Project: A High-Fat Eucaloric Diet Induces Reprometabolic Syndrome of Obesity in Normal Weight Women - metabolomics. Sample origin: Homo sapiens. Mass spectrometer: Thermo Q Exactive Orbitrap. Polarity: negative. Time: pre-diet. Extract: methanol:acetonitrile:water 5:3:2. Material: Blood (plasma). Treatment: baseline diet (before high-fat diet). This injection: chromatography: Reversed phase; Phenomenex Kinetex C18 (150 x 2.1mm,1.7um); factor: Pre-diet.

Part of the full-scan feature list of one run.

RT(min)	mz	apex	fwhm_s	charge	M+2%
3.98	261.073	3.1e4	8	-	-
3.98	116.914	2.8e4	3	-	-
3.99	177.041	2.7e4	4	-	-
3.99	129.018	2.4e4	2	-	-
4.00	115.005	4.1e4	9	-	-
4.00	197.885	2.9e4	2	-	-
4.01	270.943	6.6e4	21	-	-
4.01	90.026	5.3e4	10	-	-
4.01	148.949	3.5e4	6	-	-
4.01	176.894	3.1e4	3	-	-
4.01	203.004	2.8e4	5	-	-
4.01	202.029	2.7e4	2	-	-
4.02	196.885	1.8e5	15	-	-
4.02	200.880	2.7e4	5	-	-
4.02	157.005	2.5e4	4	-	-
4.03	132.899	1.1e5	14	-	-
4.03	98.954	7.4e4	15	-	-
4.03	316.890	5.5e4	11	-	-
4.03	188.949	3.3e4	3	-	-
4.03	158.054	3.0e4	6	-	-
4.03	207.105	2.9e4	4	-	-
4.03	215.914	2.8e4	3	-	-
4.03	117.066	5.6e4	20	-	-
4.03	153.913	5.4e4	17	-	-
4.03	195.088	3.1e4	3	-	-
4.03	206.961	2.5e4	3	-	-
4.04	187.062	1.6e5	18	-	-
4.04	202.073	1.4e5	11	-	-
4.04	173.046	1.2e5	24	-	-
4.04	216.089	1.0e5	14	-	-
4.04	125.071	6.0e4	23	-	-
4.04	172.051	5.7e4	14	-	-
4.04	232.084	5.4e4	9	-	-
4.04	185.046	5.2e4	11	-	-
4.04	213.078	4.8e4	4	-	-
4.04	197.083	4.5e4	9	-	-
4.04	115.006	4.4e4	17	-	-
4.04	229.084	4.1e4	8	-	-
4.04	179.093	3.9e4	6	-	-
4.04	242.105	3.7e4	2	-	-
4.04	226.073	3.5e4	5	-	-
4.05	162.066	3.0e5	23	-	-
4.05	175.062	3.0e5	18	-	-
4.05	160.051	2.2e5	17	-	-
4.05	133.040	2.1e5	15	-	-
4.05	161.046	1.7e5	21	-	-
4.05	178.061	1.5e5	30	-	-
4.05	94.028	1.3e5	23	-	-
4.05	115.029	1.2e5	24	-	-
4.05	193.072	1.2e5	23	-	-
4.05	112.050	1.1e5	30	-	-
4.05	174.066	1.1e5	15	-	-
4.05	201.078	1.1e5	11	-	-
4.05	218.853	1.1e5	18	-	-
4.05	214.073	9.3e4	11	-	-
4.05	176.046	8.3e4	20	-	-
4.05	168.077	7.8e4	17	-	-
4.05	188.057	7.4e4	11	-	-
4.05	176.082	7.2e4	20	-	-
4.05	158.035	7.1e4	16	-	-
4.05	190.062	5.9e4	21	-	-
4.05	176.057	5.9e4	13	-	-
4.05	132.019	5.8e4	29	-	-
4.05	219.088	5.8e4	23	-	-
4.05	98.043	5.7e4	30	-	-
4.05	199.062	5.6e4	15	-	-
4.05	159.030	5.5e4	13	-	-
4.05	230.105	5.4e4	20	-	-
4.05	181.072	5.2e4	21	-	-
4.05	242.911	4.8e4	19	-	-
4.05	243.100	4.8e4	16	-	-
4.05	139.061	4.8e4	24	-	-
4.05	151.070	4.5e4	18	-	-
4.05	196.072	4.4e4	21	-	-
4.05	186.067	4.4e4	6	-	-
4.05	146.046	4.4e4	6	-	-
4.05	172.070	4.3e4	4	-	-
4.05	165.066	4.1e4	15	-	-
4.05	241.084	4.1e4	8	-	-
4.05	218.068	4.1e4	15	-	-
4.05	255.100	3.8e4	2	-	-
4.05	178.073	3.7e4	9	-	-
4.05	145.040	3.6e4	12	-	-
4.05	170.046	3.6e4	8	-	-
4.05	160.070	3.5e4	6	-	-
4.05	258.923	3.4e4	10	-	-
4.05	137.966	3.3e4	3	-	-
4.05	188.082	3.2e4	6	-	-
4.05	150.889	3.2e4	8	-	-
4.05	203.067	2.9e4	10	-	-
4.05	184.072	2.8e4	2	-	-
4.06	214.859	1.5e5	8	-	-
4.06	197.903	1.3e5	13	-	-
4.06	337.797	1.2e5	10	-	-
4.06	274.884	1.1e5	12	-	-
4.06	292.837	1.0e5	7	-	-
4.06	339.797	8.2e4	16	-	-
4.06	296.829	7.9e4	7	-	-
4.06	108.044	5.8e4	31	-	-
4.06	149.071	4.2e4	17	-	-
4.06	199.850	3.5e4	2	-	-
4.07	316.779	7.0e4	6	-	-
4.07	200.057	5.0e4	22	-	-
4.08	92.013	3.1e4	8	-	-
4.08	84.989	2.9e4	2	-	-
4.08	135.894	2.6e5	13	-	-
4.08	127.050	2.3e5	33	-	-
4.08	177.077	2.1e5	22	-	-
4.08	189.078	2.0e5	24	-	-
4.08	166.061	1.8e5	21	-	-
4.08	154.061	1.8e5	24	-	-
4.08	111.055	1.3e5	30	-	-
4.08	84.019	7.8e4	24	-	-
4.08	228.089	7.7e4	13	-	-
4.08	66.008	6.7e4	24	-	-
4.08	207.088	5.5e4	15	-	-
4.08	276.880	4.6e4	14	-	-
4.08	77.013	3.7e4	17	-	-
4.08	156.040	3.2e4	1	-	-
4.08	234.100	3.0e4	3	-	-
4.08	115.002	2.7e4	3	-	-
4.09	217.854	3.2e5	8	-	-
4.09	295.831	2.4e5	7	-	-
4.09	132.922	2.2e5	30	-	-
4.09	174.946	2.1e5	15	-	-
4.09	340.796	1.7e5	14	-	-
4.09	200.858	1.4e5	10	-	-
4.09	285.990	1.2e5	11	-	-
4.09	137.046	1.0e5	19	-	-
4.09	151.061	1.0e5	21	-	-
4.09	334.798	9.8e4	17	-	-
4.09	135.030	9.0e4	21	-	-
4.09	256.927	8.5e4	17	-	-
4.09	137.891	7.9e4	13	-	-
4.09	180.077	7.6e4	25	-	-
4.09	147.055	7.3e4	17	-	-
4.09	288.899	7.2e4	8	-	-
4.09	336.796	7.1e4	9	-	-
4.09	210.921	6.8e4	12	-	-
4.09	342.799	6.7e4	10	-	-
4.09	153.066	5.8e4	28	-	-
4.09	196.895	5.6e4	10	-	-
4.09	165.041	5.3e4	20	-	-
4.09	293.892	4.9e4	12	-	-
4.09	154.974	4.9e4	15	-	-
4.09	117.931	4.8e4	3	-	-
4.09	177.041	4.4e4	18	-	-
4.09	96.044	4.3e4	23	-	-
4.09	276.897	4.2e4	6	-	-
4.09	215.093	3.9e4	4	-	-
4.09	99.007	3.4e4	6	-	-
4.09	201.858	3.3e4	6	-	-
4.09	116.935	3.2e4	6	-	-
4.10	88.987	1.8e5	17	-	-
4.10	167.057	5.4e4	24	-	-
4.10	169.908	3.0e4	3	-	-
4.10	258.942	4.5e4	8	-	-
4.10	202.903	2.8e4	3	-	-
4.11	78.958	7.7e4	20	-	-
4.11	241.933	6.8e4	14	-	-
4.11	122.043	3.0e4	4	-	-
4.11	144.998	2.7e5	10	1	18
4.11	244.924	1.3e5	7	1	-
4.11	338.795	1.1e5	13	-	-
4.11	242.930	7.7e4	10	-	-
4.11	182.961	7.3e4	8	-	-
4.11	196.905	5.6e4	19	-	-
4.11	212.937	4.4e4	14	-	-
4.11	198.918	4.2e4	8	-	-
4.11	156.962	4.2e4	8	-	-
4.11	220.084	4.2e4	16	-	-
4.11	170.978	4.0e4	8	-	-
4.11	244.084	3.8e4	5	-	-
4.11	300.900	3.5e4	21	-	-
4.12	224.974	2.3e5	9	-	-
4.12	210.958	2.2e5	13	-	-
4.12	188.009	2.0e5	8	-	-
4.12	209.961	1.9e5	9	-	-
4.12	238.990	9.1e4	10	-	-
4.12	230.909	8.3e4	17	-	-
4.12	114.987	7.8e4	9	-	-
4.12	129.003	7.7e4	16	-	-
4.12	336.958	6.8e4	6	-	-
4.12	184.903	6.6e4	8	-	-
4.12	164.934	6.4e4	16	-	-
4.12	272.959	6.2e4	9	-	-
4.12	350.973	5.3e4	6	-	-
4.12	132.980	4.7e4	5	-	-
4.12	196.977	4.5e4	9	-	-
4.12	230.948	4.0e4	12	-	-
4.12	131.983	3.8e4	4	-	-
4.12	314.916	3.4e4	2	-	-
4.12	234.885	2.9e4	11	-	-
4.12	201.904	2.9e4	17	-	-
4.12	213.078	2.8e4	5	-	-
4.12	181.966	2.8e4	15	-	-
4.13	255.949	5.0e4	10	-	-
4.13	262.881	4.3e4	10	-	-
4.13	308.962	3.1e4	2	-	-
4.14	180.965	2.3e5	13	-	-
4.14	254.949	2.1e5	10	-	-
4.14	173.994	2.0e5	17	-	-
4.14	223.977	2.0e5	9	-	-
4.14	162.954	1.2e5	10	-	-
4.14	134.959	1.2e5	13	-	-
4.14	237.992	8.3e4	9	-	-
4.14	178.950	5.2e4	10	-	-
4.14	256.946	5.1e4	14	-	-
4.14	189.013	4.0e4	6	-	-
4.14	203.023	2.1e5	9	-	-
4.14	116.924	1.4e5	6	-	-
4.14	117.003	6.4e4	13	-	-
4.14	203.057	5.2e4	22	-	-
4.14	217.073	5.0e4	17	-	-
4.14	156.908	4.5e4	9	-	-
4.14	322.942	3.2e4	2	-	-
4.14	170.046	3.1e4	1	-	-
4.14	117.932	2.6e4	3	-	-
4.15	174.991	3.3e5	13	-	-
4.15	130.982	2.0e5	13	-	-
4.15	194.981	1.3e5	13	-	-
4.15	159.014	1.3e5	9	-	-
4.15	96.976	1.1e5	12	-	-
4.15	152.970	7.6e4	15	-	-
4.15	122.024	5.7e4	23	-	-
4.15	208.072	3.7e4	19	-	-
4.15	117.020	6.5e4	15	-	-
4.15	102.987	3.3e4	10	-	-
4.15	186.067	2.7e4	4	-	-
4.16	230.068	2.5e4	2	-	-
4.18	98.035	1.5e5	23	-	-
4.19	118.965	1.6e5	12	-	-
4.19	252.970	5.2e4	11	-	-
4.19	274.957	5.1e4	8	-	-
4.19	168.948	5.0e4	21	-	-
4.19	352.935	4.9e4	7	-	-
4.19	206.980	4.5e4	10	-	-
4.19	316.968	3.3e4	10	-	-
4.19	288.973	3.2e4	3	-	-
4.19	220.996	3.2e4	5	-	-
4.19	330.984	3.0e4	3	-	-
4.19	293.892	2.7e4	2	-	-
4.19	232.946	2.6e4	8	-	-
4.19	150.937	8.7e4	12	-	-
4.19	260.902	6.6e4	10	-	-
4.19	147.030	6.2e4	18	-	-
4.19	172.885	5.1e4	15	-	-
4.19	192.964	4.1e4	11	-	-
4.19	366.950	3.3e4	9	-	-
4.19	338.919	3.1e4	10	-	-
4.19	332.946	3.0e4	3	-	-
4.19	302.952	2.9e4	7	-	-
4.19	145.923	2.6e4	7	-	-
4.20	149.035	7.2e4	19	-	-
4.20	171.102	2.9e4	7	-	-
4.20	318.930	2.6e4	7	-	-
4.20	119.024	2.0e5	22	-	-
4.20	152.046	1.9e5	22	-	-
4.20	139.050	1.9e5	26	-	-
4.20	194.057	5.5e4	16	-	-
4.20	258.944	4.6e4	11	-	-
4.20	142.061	4.1e4	18	-	-
4.20	221.068	3.7e4	9	-	-
4.20	214.896	3.6e4	14	-	-
4.20	163.050	3.6e4	19	-	-
4.20	164.926	3.5e4	10	-	-
4.20	258.906	2.9e4	15	-	-
4.20	136.039	2.6e4	3	-	-
4.20	122.043	2.6e4	8	-	-
4.20	156.077	2.4e4	2	-	-
4.20	228.915	2.3e4	4	-	-
4.20	146.046	2.1e4	2	-	-
4.21	158.892	3.3e5	27	-	-
4.21	140.045	2.5e5	27	-	-
4.21	238.954	1.5e5	14	-	-
4.21	112.039	1.1e5	31	-	-
4.21	132.981	1.1e5	12	-	-
4.21	196.943	8.5e4	14	-	-
4.21	123.038	4.5e4	26	-	-
4.21	184.072	3.3e4	12	-	-
4.21	153.041	2.4e4	5	-	-
4.22	239.871	1.3e5	36	-	-
4.22	135.019	1.2e5	25	-	-
4.22	256.910	6.9e4	13	-	-
4.22	90.970	6.4e4	13	-	-
4.22	85.039	6.0e4	27	-	-
4.22	117.020	5.0e4	6	-	-
4.22	124.039	4.9e4	37	-	-
4.22	83.026	3.8e4	6	-	-
4.22	123.030	3.6e4	18	-	-
4.22	96.027	2.6e4	13	-	-
4.22	161.035	2.1e4	3	-	-
4.23	260.942	3.9e4	10	-	-
4.23	66.016	2.7e4	3	-	-
4.25	131.045	2.8e4	5	-	-
4.25	116.924	1.1e5	10	-	-
4.25	204.904	4.6e4	21	-	-
4.25	180.912	2.3e4	3	-	-
4.25	173.997	2.2e4	2	-	-
4.25	289.897	1.7e4	2	-	-
4.26	169.061	1.0e5	27	-	-
4.26	96.976	1.0e5	4	-	-
4.26	178.932	8.5e4	12	-	-
4.26	175.959	2.9e4	11	-	-
4.26	276.879	2.3e4	9	-	-
4.26	183.077	2.1e4	7	-	-
4.26	147.920	2.1e4	2	-	-
4.26	161.893	3.6e5	26	-	-
4.26	240.871	3.3e5	38	-	-
4.26	238.870	2.3e5	38	-	-
4.26	237.871	2.3e5	37	-	-
4.26	224.938	2.1e5	14	-	-
4.26	234.872	2.0e5	37	-	-
4.26	236.870	1.4e5	32	-	-
4.26	242.873	1.3e5	39	-	-
4.26	200.880	7.2e4	17	-	-
4.26	246.887	6.9e4	14	-	-
4.26	202.903	3.9e4	10	-	-
4.26	121.003	3.9e4	16	-	-
4.26	192.948	3.7e4	10	-	-
4.26	195.052	3.2e4	8	-	-
4.26	178.942	3.1e4	12	-	-
4.26	198.905	2.9e4	12	-	-
4.26	332.946	2.7e4	2	-	-
4.26	116.961	2.5e4	13	-	-
4.26	116.934	2.3e4	10	-	-
4.26	131.983	2.2e4	3	-	-
4.26	253.988	2.2e4	10	-	-
4.27	154.974	1.9e4	5	-	-
4.28	100.998	1.6e5	2	-	-
4.28	262.881	2.4e4	5	-	-
4.28	116.948	2.3e4	3	-	-
4.28	146.996	2.0e4	3	-	-
4.28	209.068	3.5e4	15	-	-
4.28	270.926	3.3e4	17	-	-
4.28	83.026	3.3e4	6	-	-
4.28	117.932	3.0e4	3	-	-
4.28	125.928	2.6e4	10	-	-
4.28	197.067	2.4e4	9	-	-
4.28	166.025	2.0e4	3	-	-
4.29	167.045	4.3e4	25	-	-
4.29	126.038	2.3e4	14	-	-
4.29	207.052	2.2e4	7	-	-
4.29	66.016	1.5e4	8	-	-
4.31	96.976	7.6e4	2	-	-
4.31	259.819	1.4e4	4	-	-
4.33	262.819	2.4e4	7	-	-
4.34	341.796	1.8e4	3	-	-
4.35	116.941	2.0e4	4	-	-
4.35	100.925	1.9e4	7	-	-
4.35	183.052	1.6e4	4	-	-
4.35	185.056	1.5e4	6	-	-
4.35	258.923	1.5e4	4	-	-
4.35	140.939	1.4e4	3	-	-
4.36	117.932	2.1e4	2	-	-
4.36	138.909	2.0e4	5	-	-
4.36	190.928	1.7e4	2	-	-
4.36	110.071	1.5e4	3	-	-
4.36	210.900	1.5e4	6	-	-
4.38	116.923	6.6e4	15	-	-
4.38	344.006	1.8e4	20	-	-
4.38	192.928	1.6e4	22	-	-
4.38	217.073	1.6e4	4	-	-
4.38	190.888	1.5e4	19	-	-
4.38	198.901	1.5e4	14	-	-
4.38	207.052	1.5e4	21	-	-
4.38	192.041	1.3e4	4	-	-
4.40	145.086	1.5e4	3	-	-
4.40	135.038	1.4e4	9	-	-
4.40	145.097	1.2e4	14	-	-
4.40	190.928	1.1e4	4	-	-
4.41	200.067	1.6e4	7	-	-
4.41	122.043	1.3e4	4	-	-
4.41	137.023	1.2e4	4	-	-
4.42	114.055	1.6e4	4	-	-
4.42	109.014	1.4e4	3	-	-
4.42	256.866	3.0e4	23	-	-
4.42	241.870	1.7e4	20	-	-
4.42	218.068	1.2e4	3	-	-
4.42	300.900	1.2e4	2	-	-
4.43	136.039	1.7e4	4	-	-
4.45	116.924	5.2e4	13	-	-
4.45	252.865	1.3e4	7	-	-
4.45	90.026	1.1e4	6	-	-
4.48	272.861	2.4e4	13	-	-
4.48	188.057	1.0e4	3	-	-
4.48	254.865	1.8e4	24	-	-
4.48	172.997	1.1e4	4	-	-
4.49	124.003	1.6e4	25	-	-
4.49	151.014	1.6e4	17	-	-
4.49	88.039	1.4e4	2	-	-
4.49	266.862	1.4e4	15	-	-
4.49	155.070	1.2e4	3	-	-
4.49	176.075	1.1e4	7	-	-
4.49	214.949	1.1e4	8	-	-
4.50	172.949	1.3e4	5	-	-
4.51	311.902	1.3e4	6	-	-
4.53	250.867	1.9e4	15	-	-
4.53	253.866	1.8e4	18	-	-
4.53	129.066	1.1e4	5	-	-
